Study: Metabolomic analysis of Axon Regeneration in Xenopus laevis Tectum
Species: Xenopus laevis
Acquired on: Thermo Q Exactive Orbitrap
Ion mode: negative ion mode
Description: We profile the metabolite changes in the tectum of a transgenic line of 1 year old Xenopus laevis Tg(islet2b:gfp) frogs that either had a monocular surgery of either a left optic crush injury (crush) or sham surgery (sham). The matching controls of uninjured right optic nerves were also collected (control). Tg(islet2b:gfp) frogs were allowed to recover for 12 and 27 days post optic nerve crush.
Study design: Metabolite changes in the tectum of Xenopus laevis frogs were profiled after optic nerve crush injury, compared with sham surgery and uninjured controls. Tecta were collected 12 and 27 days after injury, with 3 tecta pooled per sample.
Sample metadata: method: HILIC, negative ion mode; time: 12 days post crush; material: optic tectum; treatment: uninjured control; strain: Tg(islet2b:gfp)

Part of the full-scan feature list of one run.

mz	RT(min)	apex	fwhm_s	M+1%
108.9008	5.09	2.4e4	5	-
208.9342	5.09	1.5e4	20	-
210.9313	5.09	8.7e3	22	-
82.9529	5.11	6.3e4	8	-
110.8979	5.12	2.5e4	6	-
172.0933	5.12	7.4e3	9	-
130.9566	5.12	6.6e3	6	-
91.0043	5.12	6.0e3	9	-
112.9868	5.12	5.6e3	9	-
112.8950	5.12	5.4e3	5	-
157.8716	5.16	1.3e4	25	-
266.0881	5.19	9.1e3	3	-
218.9631	5.19	4.7e3	18	-
118.9297	5.21	6.8e4	10	-
123.9010	5.21	5.5e4	7	-
190.9279	5.21	4.4e4	9	-
120.9267	5.21	2.5e4	13	-
130.9566	5.21	1.4e4	4	-
254.1246	5.21	1.3e4	7	-
68.9944	5.21	1.3e4	9	-
182.8961	5.21	1.2e4	6	-
282.0379	5.21	1.1e4	9	-
89.0231	5.21	9.1e3	16	-
296.8825	5.21	9.0e3	7	-
127.8962	5.21	7.2e3	4	-
204.9437	5.21	7.2e3	6	-
192.0508	5.21	6.3e3	9	-
186.9176	5.21	5.8e3	9	-
264.1356	5.21	5.2e3	8	-
156.0558	5.21	5.1e3	7	-
272.0091	5.21	4.8e3	10	-
134.0462	5.21	4.7e3	8	-
345.1835	5.21	4.5e3	8	-
120.9278	5.21	4.4e3	13	-
274.8901	5.21	4.3e3	15	-
180.8990	5.25	1.9e4	4	-
196.9465	5.25	1.2e4	15	-
157.8717	5.26	6.6e3	8	-
179.0554	5.28	1.0e4	12	-
225.0613	5.31	2.3e4	15	9
118.9296	5.35	4.1e4	9	-
212.9206	5.35	1.9e4	6	-
164.8353	5.35	1.1e4	6	-
286.8537	5.35	5.8e3	6	-
160.8412	5.37	3.9e4	6	-
130.9567	5.37	1.1e4	6	-
202.8917	5.37	9.0e3	6	-
293.0492	5.37	5.8e3	16	-
269.0880	5.37	4.6e3	10	-
280.9086	5.37	4.3e3	5	-
105.0181	5.40	2.0e4	4	-
102.9556	5.40	1.6e4	5	-
104.9527	5.40	4.6e3	6	-
190.9279	5.49	1.2e4	5	-
212.9206	5.49	1.0e4	9	-
105.0181	5.49	1.0e4	4	-
132.8668	5.52	2.6e4	6	-
160.8412	5.56	4.8e4	4	-
162.8383	5.56	4.4e4	7	-
118.9296	5.56	2.9e4	7	-
164.8353	5.56	1.5e4	8	-
170.8701	5.56	1.4e4	7	-
215.0324	5.56	1.4e4	7	-
186.9176	5.56	1.0e4	5	-
120.9267	5.56	8.9e3	7	-
172.8672	5.56	7.9e3	7	-
280.9085	5.56	6.7e3	5	-
108.9008	5.56	6.5e3	9	-
127.0002	5.56	6.3e3	4	-
270.8798	5.56	6.0e3	6	-
221.0527	5.56	5.4e3	4	-
104.9527	5.56	4.9e3	7	-
189.9309	5.56	4.6e3	7	-
146.9377	5.56	4.4e3	6	-
231.0815	5.56	4.1e3	4	-
80.9736	5.58	4.3e4	4	-
102.9556	5.58	1.6e4	3	-
82.9706	5.58	1.5e4	5	-
92.0058	5.58	9.6e3	5	-
93.0067	5.58	4.7e3	19	-
102.9556	5.68	2.4e4	4	-
82.9706	5.68	1.5e4	4	-
248.9605	5.70	3.5e4	5	-
196.9465	5.70	3.1e4	4	-
264.9346	5.70	2.2e4	6	-
190.9279	5.70	1.9e4	5	-
162.8383	5.70	1.5e4	8	-
170.9435	5.70	1.5e4	8	-
316.9480	5.70	1.4e4	5	-
238.9315	5.70	1.4e4	4	-
332.9222	5.70	1.2e4	7	-
170.8701	5.70	1.1e4	5	-
127.0002	5.70	1.1e4	5	-
254.9057	5.70	9.6e3	8	-
186.9176	5.70	8.5e3	6	-
322.8933	5.70	6.8e3	8	-
137.0082	5.70	6.7e3	6	-
231.0815	5.70	6.2e3	5	-
258.9161	5.70	6.2e3	5	-
120.9267	5.70	6.1e3	6	-
280.9085	5.70	6.0e3	8	-
172.9405	5.70	5.6e3	5	-
172.8672	5.70	5.6e3	6	-
306.9194	5.70	5.3e3	9	-
400.9096	5.70	4.8e3	7	-
384.9357	5.70	4.8e3	5	-
240.9287	5.70	4.6e3	6	-
256.9028	5.70	4.5e3	5	-
348.8960	5.70	4.4e3	7	-
157.0110	5.70	4.4e3	5	-
194.9882	5.70	4.0e3	5	-
228.9027	5.70	4.0e3	7	-
80.9736	5.75	2.4e4	4	-
128.9585	5.80	4.6e4	4	-
238.9315	5.80	6.1e3	4	-
180.9724	5.93	2.6e4	5	5
128.9585	5.96	3.2e4	6	-
248.9605	5.96	1.9e4	7	-
264.9346	5.96	1.2e4	4	-
316.9480	5.96	8.9e3	4	-
170.9435	5.96	8.0e3	5	-
162.8382	5.96	7.4e3	5	-
190.9279	5.96	7.0e3	6	-
238.9315	5.96	6.7e3	6	-
132.8668	5.96	6.6e3	5	-
127.0002	5.96	5.8e3	12	-
254.9057	5.96	5.2e3	5	-
170.8701	5.96	4.8e3	5	-
332.9222	5.96	4.6e3	7	-
118.9296	5.96	4.5e3	10	-
128.9585	6.05	1.6e4	4	-
160.8412	6.05	7.0e3	9	-
190.9279	6.05	4.4e3	4	-
132.8668	6.05	4.2e3	4	-
128.9585	6.15	2.2e4	5	-
80.9736	6.15	1.9e4	4	-
82.9706	6.15	6.4e3	4	-
134.8639	6.19	7.1e3	6	-
254.9057	6.19	4.2e3	7	-
118.9296	6.19	4.0e3	5	-
180.9724	6.20	6.0e4	6	-
160.8412	6.20	2.6e4	4	-
162.8383	6.20	2.1e4	4	-
170.9435	6.20	1.4e4	7	-
132.8668	6.20	1.2e4	5	-
190.9279	6.20	1.2e4	5	-
238.9316	6.20	9.8e3	6	-
170.8701	6.20	9.6e3	6	-
164.8353	6.20	7.6e3	6	-
157.0110	6.20	5.8e3	6	-
127.0002	6.20	5.8e3	7	-
332.9221	6.20	5.6e3	8	-
134.8650	6.20	5.5e3	7	-
215.0324	6.20	5.0e3	16	-
80.9736	6.22	4.4e4	4	-
248.9605	6.22	3.1e4	7	-
102.9556	6.22	2.8e4	4	-
196.0722	6.22	1.4e4	5	-
92.0058	6.22	1.1e4	4	-
196.9465	6.22	1.1e4	6	-
316.9481	6.22	1.1e4	7	-
264.9346	6.22	9.5e3	7	-
89.0231	6.22	9.2e3	4	-
104.9527	6.22	9.1e3	7	-
92.9268	6.22	5.8e3	3	-
384.9357	6.22	4.7e3	7	-
306.9194	6.22	4.6e3	8	-
136.8621	6.22	4.6e3	7	-
93.0066	6.22	4.3e3	9	-
134.8638	6.31	8.3e3	6	-
172.9406	6.31	4.2e3	6	-
180.9724	6.33	4.0e4	4	-
172.0873	6.33	3.9e4	5	10
160.8412	6.33	3.7e4	4	-
162.8383	6.33	3.5e4	4	-
196.0723	6.33	2.1e4	4	-
248.9605	6.33	2.0e4	5	-
190.9279	6.33	1.6e4	5	-
208.0643	6.33	1.2e4	5	10
170.9435	6.33	1.1e4	4	-
170.8701	6.33	1.1e4	4	-
164.8353	6.33	1.1e4	4	-
238.9316	6.33	7.5e3	4	-
264.9346	6.33	6.6e3	4	-
196.9465	6.33	6.3e3	5	-
180.8990	6.33	6.2e3	5	-
316.9481	6.33	5.9e3	5	-
172.8672	6.33	5.8e3	4	-
218.0932	6.33	4.9e3	7	-
258.9160	6.33	4.6e3	5	-
264.0604	6.33	4.3e3	5	-
80.9736	6.34	4.3e4	4	-
82.9706	6.34	1.5e4	4	-
82.9529	6.34	6.5e3	5	-
180.9724	6.47	2.9e4	4	-
160.8412	6.47	2.0e4	4	-
162.8383	6.47	1.8e4	4	-
128.9585	6.47	1.4e4	3	-
248.9605	6.47	1.3e4	4	-
190.9279	6.47	7.4e3	4	-
